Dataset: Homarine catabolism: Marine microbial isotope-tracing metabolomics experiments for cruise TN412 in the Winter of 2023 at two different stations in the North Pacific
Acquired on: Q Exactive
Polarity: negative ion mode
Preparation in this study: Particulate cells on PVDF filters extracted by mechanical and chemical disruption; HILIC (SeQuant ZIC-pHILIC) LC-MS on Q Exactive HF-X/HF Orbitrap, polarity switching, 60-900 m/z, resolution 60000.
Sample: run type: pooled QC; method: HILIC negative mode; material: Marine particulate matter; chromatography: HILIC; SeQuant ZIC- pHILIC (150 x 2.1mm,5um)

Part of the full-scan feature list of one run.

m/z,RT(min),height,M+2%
114.935,7.14,8.0e4,-
327.986,7.14,3.2e4,-
226.938,7.14,3.0e4,-
221.155,7.16,3.6e4,-
65.013,7.18,3.9e4,-
96.959,7.19,9.8e4,-
117.928,7.19,3.6e4,-
79.956,7.21,8.0e4,-
182.931,7.21,4.1e4,-
170.101,7.21,2.8e4,-
106.040,7.22,2.3e5,-
83.024,7.22,1.1e5,-
86.024,7.22,3.9e4,-
87.008,7.24,4.2e4,-
61.036,7.25,6.7e4,-
115.003,7.25,2.9e4,-
211.278,7.28,3.7e4,-
114.935,7.30,7.2e4,-
128.034,7.30,3.3e4,-
94.037,7.30,2.4e4,-
135.030,7.31,4.8e4,-
61.027,7.35,7.5e4,-
61.004,7.36,6.5e4,-
228.932,7.36,2.9e4,-
166.957,7.39,3.1e4,-
144.975,7.41,3.0e4,-
249.993,7.41,2.5e4,-
72.008,7.42,4.3e4,-
74.993,7.44,8.4e4,-
78.918,7.44,3.7e4,-
99.044,7.44,3.1e4,-
86.024,7.45,4.9e4,-
160.949,7.45,4.2e4,-
80.011,7.47,5.8e4,-
117.018,7.47,3.8e4,-
127.947,7.47,2.5e4,-
61.027,7.48,7.6e4,-
148.112,7.48,4.4e4,-
129.055,7.48,3.8e4,-
94.992,7.48,2.4e4,-
244.906,7.50,5.9e4,-
180.958,7.50,3.1e4,-
117.928,7.51,4.8e4,-
61.017,7.53,1.1e5,-
215.010,7.53,3.4e4,-
91.029,7.54,1.6e5,-
132.056,7.54,1.3e5,-
163.061,7.54,7.2e4,-
61.006,7.54,3.4e4,-
312.012,7.56,4.4e4,-
188.092,7.56,4.1e4,-
162.959,7.58,6.3e4,-
228.932,7.59,5.3e4,-
157.011,7.59,4.0e4,-
140.965,7.59,3.4e4,-
260.880,7.59,2.7e4,-
311.170,7.59,2.5e4,-
83.024,7.61,1.8e5,-
327.986,7.62,3.3e4,-
140.985,7.65,7.5e4,-
61.036,7.65,7.1e4,-
184.007,7.67,3.5e4,-
166.957,7.68,3.0e4,-
377.143,7.68,2.8e4,-
214.081,7.70,1.2e5,-
154.087,7.70,3.6e4,-
226.938,7.70,3.4e4,-
560.877,7.71,4.7e4,-
128.034,7.71,3.9e4,-
222.970,7.73,3.1e4,-
94.992,7.73,3.1e4,-
188.939,7.74,6.1e4,-
212.876,7.74,4.2e4,-
148.112,7.74,3.9e4,-
273.077,7.74,3.3e4,-
96.008,7.74,2.2e4,-
130.086,7.77,1.5e5,-
266.011,7.77,2.8e4,-
212.017,7.79,3.9e4,-
199.170,7.79,3.2e4,-
194.906,7.82,4.9e4,-
180.052,7.82,4.3e4,-
180.958,7.84,3.7e4,-
87.008,7.84,3.5e4,-
123.901,7.87,4.5e4,-
144.975,7.87,3.3e4,-
206.047,7.88,9.0e4,-
327.986,7.88,4.8e4,-
107.049,7.88,3.2e4,-
91.039,7.88,2.4e4,-
123.866,7.90,3.1e4,-
115.003,7.90,2.9e4,-
99.044,7.90,2.9e4,-
170.101,7.91,2.4e4,-
83.024,7.93,2.5e5,-
109.040,7.93,2.1e5,-
91.029,7.93,1.6e5,-
119.034,7.94,3.5e4,-
214.081,7.96,1.4e5,-
116.933,7.96,3.7e4,-
